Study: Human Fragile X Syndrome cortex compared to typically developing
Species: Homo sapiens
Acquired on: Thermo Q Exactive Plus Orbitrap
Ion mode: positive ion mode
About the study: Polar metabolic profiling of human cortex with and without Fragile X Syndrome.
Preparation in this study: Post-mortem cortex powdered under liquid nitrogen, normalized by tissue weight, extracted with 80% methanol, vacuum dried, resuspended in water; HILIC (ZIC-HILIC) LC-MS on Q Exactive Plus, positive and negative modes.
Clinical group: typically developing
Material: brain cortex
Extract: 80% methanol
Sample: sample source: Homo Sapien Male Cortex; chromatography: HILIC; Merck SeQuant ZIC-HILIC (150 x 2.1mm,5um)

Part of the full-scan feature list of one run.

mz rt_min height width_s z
74.097 0.05 4.0e6 7 -
144.982 0.15 4.8e6 9 1
74.097 0.15 4.7e6 12 -
104.107 0.15 1.8e6 19 -
123.055 0.22 2.0e6 22 -
157.079 0.22 1.7e6 20 -
74.097 0.27 6.0e6 9 -
74.097 0.42 4.1e6 12 -
104.107 0.51 2.3e6 12 1
171.113 0.51 1.6e6 22 -
74.097 0.54 4.9e6 12 -
171.113 0.61 1.5e6 10 -
74.097 0.76 4.9e6 12 -
123.055 0.76 2.1e6 50 -
171.113 0.76 1.5e6 18 -
144.982 0.88 1.0e7 6 1
103.956 0.88 1.0e6 6 -
88.076 0.90 3.9e6 50 -
113.108 0.90 9.5e5 31 -
104.107 1.05 3.0e6 6 1
215.154 1.05 2.0e6 7 1
74.097 1.07 4.2e6 13 -
144.982 1.22 8.3e6 6 1
88.076 1.22 4.0e6 22 -
103.956 1.22 1.1e6 6 -
158.096 1.24 6.3e6 9 1
155.154 1.24 2.7e6 13 -
157.079 1.24 1.9e6 9 1
113.108 1.24 1.1e6 15 -
130.159 1.27 9.7e6 34 1
74.097 1.27 8.3e6 7 -
890.637 1.39 1.7e6 10 1
627.534 1.41 2.0e6 10 1
792.670 1.41 1.6e6 10 1
577.519 1.41 1.6e6 10 1
808.665 1.41 1.2e6 12 1
836.543 1.41 1.1e6 10 1
790.559 1.44 1.2e7 12 1
810.681 1.44 3.1e6 13 1
788.543 1.44 2.4e6 12 1
605.550 1.44 1.4e6 10 1
728.602 1.44 1.1e6 13 1
826.675 1.44 1.0e6 14 1
366.139 1.51 7.9e6 20 1
215.154 1.51 2.1e6 6 1
194.085 1.51 1.0e6 6 -
760.585 1.53 1.4e6 20 1
703.574 1.53 1.3e6 17 1
731.606 1.58 3.7e6 24 1
339.289 1.60 2.0e6 29 1
157.079 1.60 1.4e6 12 -
657.234 1.63 5.3e6 10 1
933.508 1.68 1.5e6 16 2
258.243 1.70 1.0e6 23 1
523.359 1.70 1.0e6 29 -
361.273 1.70 8.8e5 26 1
583.324 1.72 3.2e6 29 1
524.298 1.72 1.6e6 24 1
246.152 1.72 1.5e6 11 1
524.372 1.72 1.4e6 32 -
526.314 1.72 9.0e5 29 1
522.355 1.77 3.6e6 29 -
163.112 1.80 6.2e6 6 -
601.335 1.80 1.3e6 29 -
555.293 1.80 1.0e6 23 1
496.340 1.82 1.2e7 24 1
255.159 1.82 5.5e6 9 1
272.185 1.82 1.4e6 10 1
195.138 1.82 1.3e6 13 1
233.117 1.84 1.9e6 10 1
251.128 1.84 1.8e6 10 1
107.049 1.84 1.5e6 14 1
135.081 1.84 1.4e6 16 -
191.143 1.84 1.3e6 16 1
290.269 1.87 6.4e6 17 1
144.982 1.87 4.5e6 6 -
155.154 1.87 4.5e6 6 1
158.096 1.87 4.3e6 13 1
215.154 1.87 3.4e6 6 1
146.980 1.87 1.9e6 6 -
104.107 1.87 1.4e6 14 -
113.060 1.87 1.3e6 16 -
558.561 1.87 1.0e6 9 -
530.529 1.87 9.6e5 10 -
548.540 1.87 9.3e5 6 -
204.105 1.89 2.2e6 9 1
164.115 1.89 1.0e6 13 -
336.201 1.89 9.3e5 13 1
123.081 1.92 7.9e6 13 1
97.065 1.92 3.5e6 13 1
115.076 1.92 2.1e6 12 1
169.086 1.92 2.0e6 12 1
111.081 1.92 1.5e6 17 1
121.101 1.92 1.4e6 16 1
95.086 1.92 1.4e6 16 1
99.044 1.92 1.4e6 13 -
141.091 1.92 1.3e6 13 1
101.060 1.92 1.3e6 13 -
137.096 1.92 1.0e6 17 1
227.128 1.92 1.0e6 16 1
109.102 1.92 9.8e5 17 1
179.107 1.92 9.7e5 16 1
131.070 1.92 8.9e5 13 -
109.065 1.92 8.1e5 17 -
74.097 1.94 5.8e6 9 -
157.079 1.94 2.7e6 7 -
183.102 1.94 1.4e6 12 1
185.111 1.94 1.0e6 12 -
155.107 1.94 9.9e5 14 -
139.075 1.94 9.6e5 16 -
165.091 1.94 8.8e5 14 -
194.085 1.94 8.5e5 6 -
226.180 1.96 5.9e6 9 1
244.191 1.96 2.2e6 9 1
388.254 1.96 9.6e5 9 1
156.138 1.99 1.4e6 12 1
247.144 2.01 2.6e6 9 1
344.228 2.01 1.2e6 7 1
245.186 2.01 1.1e6 7 -
212.164 2.01 9.5e5 7 -
657.235 2.04 4.6e6 7 1
275.142 2.04 3.6e6 4 1
274.092 2.04 3.3e6 9 1
446.259 2.04 2.8e6 6 1
239.139 2.04 2.1e6 7 1
490.286 2.04 1.9e6 7 1
231.170 2.04 1.7e6 7 1
292.103 2.04 1.3e6 9 1
283.175 2.04 1.2e6 7 -
300.202 2.04 9.7e5 7 -
198.149 2.04 9.3e5 6 -
402.233 2.06 4.2e6 6 1
358.207 2.06 3.3e6 6 -
239.149 2.06 2.6e6 6 1
238.107 2.06 1.7e6 6 -
176.074 2.06 1.6e6 6 -
204.123 2.06 1.5e6 7 1
116.071 2.06 1.2e6 13 -
229.155 2.06 1.1e6 9 1
158.118 2.06 1.0e6 6 -
120.081 2.06 9.3e5 6 -
304.158 2.06 9.2e5 6 -
74.097 2.11 5.8e6 6 -
144.982 2.11 4.6e6 6 -
146.980 2.11 2.0e6 6 -
195.123 2.11 1.8e6 20 1
86.097 2.11 1.1e6 7 -
104.107 2.11 1.1e6 6 -
171.113 2.13 2.3e6 12 -
520.313 2.13 1.0e6 25 1
212.095 2.18 1.5e7 54 1
114.092 2.28 8.1e6 17 1
153.074 2.28 3.8e6 4 -
113.108 2.28 1.4e6 17 -
171.149 2.30 6.0e6 30 -
144.982 2.30 5.2e6 6 -
158.096 2.30 3.0e6 9 -
146.980 2.30 2.4e6 6 -
162.058 2.30 1.5e6 29 -
171.113 2.33 2.2e6 77 -
83.061 2.42 9.4e5 12 1
144.982 2.45 5.7e6 6 1
113.108 2.45 1.3e6 6 -
103.956 2.45 9.7e5 6 -
152.071 2.47 1.8e8 19 1
110.060 2.49 9.4e6 19 1
100.076 2.49 2.2e6 9 -
144.065 2.49 1.4e6 17 -
152.076 2.52 8.9e5 19 1
113.108 2.54 1.4e6 19 -
151.097 2.54 8.6e5 30 1
100.076 2.62 3.1e6 12 1
74.097 2.64 5.0e6 27 -
88.076 2.64 3.4e6 64 -
98.985 2.64 1.1e6 26 -
249.159 2.66 1.0e6 40 1
144.065 2.71 1.7e6 14 1
192.069 2.71 1.6e6 59 -
233.165 2.71 1.1e6 27 1
104.107 2.74 2.1e6 4 1
286.143 2.78 9.7e5 29 1
158.096 2.81 3.1e6 13 -
155.154 2.81 2.7e6 10 -
215.154 2.81 2.0e6 10 1
104.107 2.81 1.3e6 13 -
80.050 2.86 1.1e6 7 -
171.149 2.88 7.9e6 35 -
144.982 2.88 3.5e6 7 1
157.079 2.88 2.3e6 10 -
113.108 2.88 1.5e6 20 -
123.050 2.88 1.2e6 10 -
86.097 2.88 1.1e6 6 -
80.050 2.98 1.8e6 7 -
158.096 2.98 1.7e6 13 -
123.060 3.00 2.1e6 22 -
123.061 3.00 1.1e6 16 -
123.055 3.05 3.3e8 20 1
124.059 3.05 2.2e7 20 1
80.050 3.05 2.3e6 12 1
190.050 3.05 1.5e6 39 1
144.982 3.12 1.3e6 6 -
136.039 3.14 1.4e6 20 1
74.097 3.17 6.6e6 9 -
155.154 3.17 4.6e6 6 1
114.066 3.17 4.6e6 71 -
215.154 3.17 2.9e6 7 1
157.079 3.17 2.7e6 9 1
113.108 3.17 1.6e6 14 -
185.111 3.17 1.3e6 9 -
86.097 3.17 9.8e5 7 -
146.980 3.17 9.4e5 6 -
153.066 3.19 8.0e6 13 1
80.050 3.19 1.3e6 6 -
246.170 3.19 1.3e6 49 1
250.093 3.26 2.4e6 19 1
88.076 3.29 3.9e6 28 1
144.982 3.31 6.1e6 6 1
149.023 3.31 1.2e6 253 -
148.043 3.34 6.7e6 26 1
215.154 3.34 2.1e6 6 -
113.108 3.34 1.7e6 15 -
194.085 3.34 8.6e5 9 1
98.985 3.46 1.1e6 126 -
144.982 3.53 3.0e6 12 -
151.061 3.53 1.5e6 13 1
116.071 3.55 9.5e5 33 1
171.149 3.60 6.2e6 49 -
151.061 3.60 1.5e6 22 1
144.982 3.65 3.3e6 10 -
146.980 3.65 1.4e6 10 -
170.081 3.77 4.5e6 20 1
142.086 3.77 1.7e6 28 1
152.071 3.77 1.2e6 13 1
139.123 3.80 1.1e6 45 -
229.154 3.82 1.0e6 80 -
271.074 3.85 5.1e6 36 1
144.982 3.87 3.4e6 14 -
232.154 3.87 1.9e6 45 1
104.107 3.87 1.7e6 14 -
146.980 3.87 1.5e6 14 -
142.086 3.89 1.2e6 12 -
123.055 3.92 2.8e6 30 -
113.108 3.94 1.9e6 30 -
139.123 3.94 1.0e6 9 -
234.077 4.01 2.0e6 23 1
171.113 4.01 1.8e6 90 -
113.035 4.01 1.3e6 13 -
158.096 4.04 3.5e6 6 -
113.108 4.04 2.1e6 9 1
276.126 4.04 1.6e6 54 1
279.094 4.04 8.2e5 27 -
215.154 4.09 1.6e6 9 -
111.092 4.09 1.5e6 61 -
242.100 4.11 4.4e6 35 -
139.123 4.11 1.4e6 14 -
268.104 4.13 1.2e7 26 1
273.059 4.13 1.3e6 20 1
137.046 4.21 9.8e6 17 1
257.113 4.23 3.3e7 25 1
251.077 4.23 5.4e6 17 1
113.108 4.26 2.1e6 10 -
120.081 4.28 1.2e6 6 -
178.053 4.28 1.2e6 35 1
88.022 4.30 1.9e6 17 -
229.064 4.30 9.1e5 25 1
139.123 4.33 1.3e6 9 -
136.062 4.35 1.2e7 9 -
184.097 4.35 1.2e6 40 -
220.118 4.38 5.6e7 40 1
178.123 4.38 1.1e7 68 1
118.086 4.38 7.5e6 149 1
134.027 4.38 5.5e6 19 1
202.107 4.38 2.8e6 39 1
113.108 4.38 2.2e6 37 -
215.139 4.38 9.7e5 27 -
88.022 4.40 2.4e6 10 1
271.092 4.42 1.0e6 22 1
136.062 4.45 1.4e7 9 1
144.982 4.45 2.6e6 6 -
88.076 4.47 2.5e6 19 -
123.055 4.47 1.8e6 17 -
130.159 4.47 9.1e5 35 -
114.066 4.50 2.2e8 10 -
171.149 4.54 5.1e6 24 -
74.097 4.54 3.3e6 20 -
144.982 4.54 1.5e6 6 -
88.022 4.54 1.2e6 10 -
114.062 4.57 2.4e6 10 -
114.061 4.57 9.7e5 23 -
115.063 4.64 4.1e6 6 1
114.070 4.64 2.7e6 23 -
144.982 4.64 2.5e6 6 -
155.154 4.64 1.8e6 19 1
215.154 4.64 1.7e6 17 1
123.055 4.64 1.6e6 22 -
146.980 4.64 1.2e6 9 -
289.046 4.64 1.2e6 6 -
114.079 4.64 1.0e6 7 -
185.111 4.64 8.9e5 30 -
166.072 4.66 1.0e6 26 -
114.053 4.66 8.3e5 6 -
74.097 4.69 4.0e6 12 -
114.066 4.71 3.8e8 19 1
115.070 4.71 1.8e7 23 1
227.125 4.71 1.5e7 20 1
136.048 4.71 1.3e6 19 -
86.060 4.73 1.4e6 35 1
137.046 4.78 5.3e6 4 -
114.062 4.78 2.6e6 23 -
111.092 4.78 1.9e6 36 -
241.154 4.81 1.6e6 40 1
149.060 4.81 8.7e5 10 1
144.982 4.83 2.5e6 6 -
146.980 4.83 9.8e5 6 -
74.097 4.85 3.8e6 17 -
88.076 4.85 2.7e6 11 -
234.077 4.85 1.4e6 16 1
120.081 4.88 7.6e7 17 1
166.086 4.88 6.8e7 17 1
103.055 4.88 6.3e6 17 1
171.149 4.88 3.8e6 7 -
118.065 4.88 1.9e6 13 1
132.102 4.88 1.0e6 6 -
91.055 4.88 9.3e5 33 1
138.043 4.90 2.1e6 6 -
131.049 4.90 1.2e6 16 1
229.154 4.90 1.1e6 39 -
200.128 4.90 8.2e5 31 -
86.060 4.93 2.0e6 13 -
86.097 4.93 1.7e6 6 -
302.124 4.95 3.5e6 11 1
88.076 4.95 3.0e6 10 -
113.035 4.95 1.2e6 17 -
138.049 4.97 1.5e7 4 -
215.154 4.97 2.0e6 9 -
104.107 4.97 1.4e6 7 -
119.035 4.97 1.0e6 7 -
172.112 4.97 9.2e5 6 -
276.136 5.00 8.5e5 20 -
171.149 5.02 4.5e6 30 -
155.154 5.02 2.3e6 9 -
141.066 5.02 1.5e6 24 -
104.071 5.02 1.5e6 33 -
185.111 5.02 8.9e5 9 -
137.046 5.05 5.1e8 9 -
113.108 5.05 2.7e6 6 -
182.104 5.07 2.4e6 23 -
113.108 5.12 2.5e6 28 -
137.063 5.12 1.0e6 16 -
86.097 5.14 1.2e7 11 -
138.043 5.14 1.1e7 13 -
119.035 5.14 2.8e6 14 1
137.046 5.16 7.0e8 17 1
273.084 5.19 3.5e6 20 1
110.035 5.21 2.0e6 23 -
283.140 5.21 1.6e6 37 -
215.154 5.21 1.5e6 8 -
112.051 5.21 1.2e6 21 -
137.029 5.21 1.0e6 16 -
138.043 5.24 1.0e7 11 1
137.040 5.24 5.6e6 21 -
262.165 5.24 2.6e6 34 1
372.186 5.24 1.2e6 18 1
269.143 5.24 9.7e5 21 -
295.066 5.26 9.0e6 27 1
119.035 5.26 2.3e6 8 -
137.054 5.26 1.4e6 23 -
159.028 5.28 3.4e7 30 1
157.079 5.28 2.1e6 10 -
86.097 5.31 3.0e7 10 -
268.140 5.31 7.6e6 21 -
228.098 5.31 9.2e5 35 -
175.002 5.33 4.9e6 27 -
132.102 5.35 6.4e7 38 1
86.097 5.45 2.5e7 6 1
144.102 5.45 1.2e6 24 1
74.097 5.52 3.2e6 6 -
427.108 5.54 1.9e6 16 1
157.079 5.54 1.5e6 7 -
204.123 5.57 2.1e7 24 1
186.112 5.57 4.9e6 19 1
241.079 5.57 1.3e6 26 1
113.108 5.59 2.3e6 19 -
133.032 5.61 3.1e6 7 -
104.053 5.61 1.1e6 7 -
88.076 5.64 2.6e6 21 -
162.076 5.64 1.8e6 28 1
86.097 5.68 3.3e7 9 1
198.087 5.68 1.8e6 19 1
215.154 5.68 8.9e5 14 -
118.090 5.68 8.1e5 21 -
150.058 5.71 2.4e7 7 -
133.032 5.71 8.4e6 6 -
130.050 5.71 5.1e6 10 -
87.100 5.71 1.9e6 24 -
104.071 5.71 1.0e6 14 -
184.060 5.71 8.9e5 16 1
219.097 5.73 4.8e6 17 1
84.045 5.73 1.2e6 6 -
537.168 5.76 1.4e6 20 1
